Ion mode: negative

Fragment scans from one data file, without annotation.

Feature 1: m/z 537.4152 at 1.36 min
> 386.3507 6,
> 403.3588 4,
> 404.3617 100,
> 430.3408 10,
> 448.1376 5,
> 448.3512 93

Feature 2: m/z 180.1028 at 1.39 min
> 76.9701 2,
> 154.9474 100,
> 155.9469 3,
> 172.9579 8

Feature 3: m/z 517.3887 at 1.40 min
> 141.0169 68,
> 142.9751 100,
> 143.0211 2,
> 156.9908 95,
> 158.9887 1

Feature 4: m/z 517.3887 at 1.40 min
> 141.0170 17,
> 142.9751 100,
> 144.9733 31,
> 150.9423 3,
> 156.9907 86,
> 158.9890 26,
> 158.9950 3,
> 228.1786 2

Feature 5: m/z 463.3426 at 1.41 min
> 131.0822 1,
> 232.9245 100

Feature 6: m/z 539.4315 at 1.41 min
> 75.0087 3,
> 85.0294 1,
> 96.9600 6,
> 113.0243 2,
> 224.0617 1,
> 351.1635 32,
> 369.1740 6,
> 431.2437 2,
> 449.1309 8,
> 449.2544 100

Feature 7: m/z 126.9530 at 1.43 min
> 93.0346 2,
> 117.0346 2,
> 118.9268 2,
> 119.0248 6,
> 119.0502 100,
> 120.0535 3

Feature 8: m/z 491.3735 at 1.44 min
> 141.0170 100,
> 223.0200 4

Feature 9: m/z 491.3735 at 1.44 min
> 141.0170 100,
> 223.0200 4

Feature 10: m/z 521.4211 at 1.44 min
> 126.9049 100,
> 261.0959 35,
> 312.9479 1

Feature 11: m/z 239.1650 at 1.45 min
> 138.0934 100,
> 220.1469 3

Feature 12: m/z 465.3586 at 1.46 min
> 96.9600 47,
> 385.1690 100

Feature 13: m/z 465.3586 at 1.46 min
> 96.9600 4,
> 233.9241 2,
> 386.1328 2,
> 386.1722 100

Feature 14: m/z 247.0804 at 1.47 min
> 98.0246 1,
> 116.0175 2,
> 126.0561 1,
> 140.0354 82,
> 143.0172 13,
> 144.0126 3,
> 148.0405 4,
> 152.0353 1,
> 159.0408 1,
> 182.0459 100,
> 186.0230 11,
> 227.9967 1,
> 228.0333 5,
> 228.2050 9

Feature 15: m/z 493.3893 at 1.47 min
> 407.2804 100

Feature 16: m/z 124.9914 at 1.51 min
> 88.1240 1,
> 93.1005 1,
> 100.9879 63,
> 101.9241 2,
> 102.9231 7,
> 116.8933 1,
> 118.9181 100,
> 118.9986 2,
> 119.0251 11

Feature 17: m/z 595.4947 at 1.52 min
> 106.0661 1,
> 108.0453 2,
> 120.0817 1,
> 122.0610 9,
> 134.0611 2,
> 136.0767 6,
> 148.0767 14,
> 152.0717 9,
> 160.0641 2,
> 180.0665 48,
> 213.1031 10,
> 227.1189 4,
> 238.1110 2,
> 239.1188 7,
> 241.1345 21,
> 243.1506 1,
> 253.1344 47,
> 267.1499 3,
> 285.1243 100,
> 374.1875 1,
> 406.1778 1

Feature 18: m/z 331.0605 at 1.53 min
> 131.0826 100,
> 145.0982 98,
> 299.1483 2

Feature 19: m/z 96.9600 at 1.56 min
> 78.9590 100,
> 96.9601 34

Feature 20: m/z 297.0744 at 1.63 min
> 79.9573 4,
> 124.0073 100,
> 125.0065 14,
> 125.0106 54

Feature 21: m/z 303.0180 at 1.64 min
> 163.0593 1,
> 274.8808 100

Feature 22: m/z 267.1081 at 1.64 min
> 78.9589 4,
> 105.0191 3,
> 154.9473 91,
> 155.9466 4,
> 164.0114 100,
> 172.9577 48,
> 173.9573 2,
> 185.9719 5,
> 187.9874 2,
> 206.8562 1,
> 214.0033 15,
> 214.9585 3,
> 231.0290 1,
> 237.0191 2,
> 243.0288 2,
> 255.0290 2,
> 257.0457 3

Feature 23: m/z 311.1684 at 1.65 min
> 75.0087 4,
> 85.0293 3,
> 94.9805 7,
> 97.0294 5,
> 103.0398 3,
> 113.0243 6,
> 115.0206 4,
> 118.9806 7,
> 120.9769 18,
> 125.0243 18,
> 138.9874 54,
> 148.9910 5,
> 156.9441 7,
> 157.0313 13,
> 160.9911 5,
> 162.9875 27,
> 169.0312 14,
> 172.9911 5,
> 179.0017 2,
> 180.9979 8,
> 184.9910 9,
> 187.0418 18,
> 191.0016 3,
> 192.9980 1,
> 203.0016 11,
> 204.9979 16,
> 211.0088 6,
> 216.9981 4,
> 221.0121 10,
> 223.0085 85,
> 228.9983 2,
> 247.0086 16,
> 265.0189 43,
> 282.9745 21,
> 283.0295 33,
> 283.2640 100

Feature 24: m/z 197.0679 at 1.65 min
> 99.0087 10,
> 113.9957 2,
> 120.0454 68,
> 129.0193 100,
> 130.0226 3,
> 143.8648 12,
> 146.0247 22,
> 147.0564 2,
> 161.8755 5,
> 164.0353 38,
> 174.0169 28,
> 189.0306 31,
> 189.0404 50,
> 189.0669 6,
> 190.0145 23

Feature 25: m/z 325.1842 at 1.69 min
> 135.0299 4,
> 136.0331 3,
> 233.9240 4,
> 275.8803 100,
> 293.8907 6

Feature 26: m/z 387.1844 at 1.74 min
> 101.0242 1,
> 120.0124 45,
> 137.0243 25,
> 199.9693 5,
> 216.9811 23,
> 250.9687 37,
> 258.0438 11,
> 276.9843 4,
> 319.8876 2,
> 338.0009 100,
> 338.1090 8

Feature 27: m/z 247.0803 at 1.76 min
> 98.0246 1,
> 116.0175 2,
> 126.0561 1,
> 140.0354 82,
> 143.0172 13,
> 144.0126 3,
> 148.0405 4,
> 152.0353 1,
> 159.0408 1,
> 182.0459 100,
> 186.0230 11,
> 227.9967 1,
> 228.0333 5,
> 228.2050 9

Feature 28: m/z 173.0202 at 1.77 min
> 164.9697 5,
> 165.9820 2,
> 166.0078 100,
> 166.0436 4,
> 166.0541 2,
> 166.0619 3,
> 167.0209 2,
> 167.0824 4

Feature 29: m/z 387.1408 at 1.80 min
> 97.0042 8,
> 106.9862 11,
> 114.0308 7,
> 140.0102 4,
> 157.0366 100,
> 161.9921 5,
> 179.0184 2,
> 222.0243 21,
> 277.0299 4,
> 337.0626 1,
> 337.1675 1

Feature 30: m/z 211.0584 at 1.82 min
> 87.0087 5,
> 88.0121 5,
> 93.0345 3,
> 94.0379 12,
> 103.0077 2,
> 117.0556 2,
> 138.0278 1,
> 152.0565 2,
> 153.0598 100,
> 154.0612 1,
> 198.0530 45,
> 199.0538 2

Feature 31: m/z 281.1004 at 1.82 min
> 87.0087 6,
> 106.9862 4,
> 215.0859 4,
> 216.0898 2,
> 245.0682 2,
> 260.0917 100

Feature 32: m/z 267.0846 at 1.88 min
> 151.0511 1,
> 168.0777 100,
> 250.0806 1

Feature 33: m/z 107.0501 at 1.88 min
> 97.1812 100,
> 102.0197 30

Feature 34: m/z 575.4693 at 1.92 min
> 221.1550 1,
> 223.1704 2,
> 254.9069 1,
> 255.9062 1,
> 405.3737 1,
> 449.3634 16,
> 467.2580 1,
> 467.3147 89,
> 467.3737 100

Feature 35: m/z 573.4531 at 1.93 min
> 79.9573 4,
> 124.0073 100

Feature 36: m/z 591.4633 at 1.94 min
> 141.0170 100,
> 142.0202 59,
> 143.0210 49,
> 144.0245 25,
> 223.0200 5,
> 224.0231 7,
> 225.0244 5,
> 226.0277 5

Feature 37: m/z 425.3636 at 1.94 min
> 154.9473 4,
> 163.0402 2,
> 172.9578 16,
> 180.0665 100,
> 371.8682 7

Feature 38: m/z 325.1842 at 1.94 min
> 120.0124 7,
> 162.1289 1,
> 233.9240 4,
> 275.8803 100,
> 293.8907 6

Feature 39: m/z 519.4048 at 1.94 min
> 180.0666 12,
> 202.0485 9,
> 238.0252 100,
> 260.0069 12,
> 383.1225 3,
> 405.1048 7,
> 440.9525 8

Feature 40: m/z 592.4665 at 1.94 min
> 222.1623 2,
> 250.1936 2,
> 391.2851 6,
> 411.3631 3,
> 429.3734 8,
> 455.3527 8,
> 473.2921 7,
> 473.3631 100
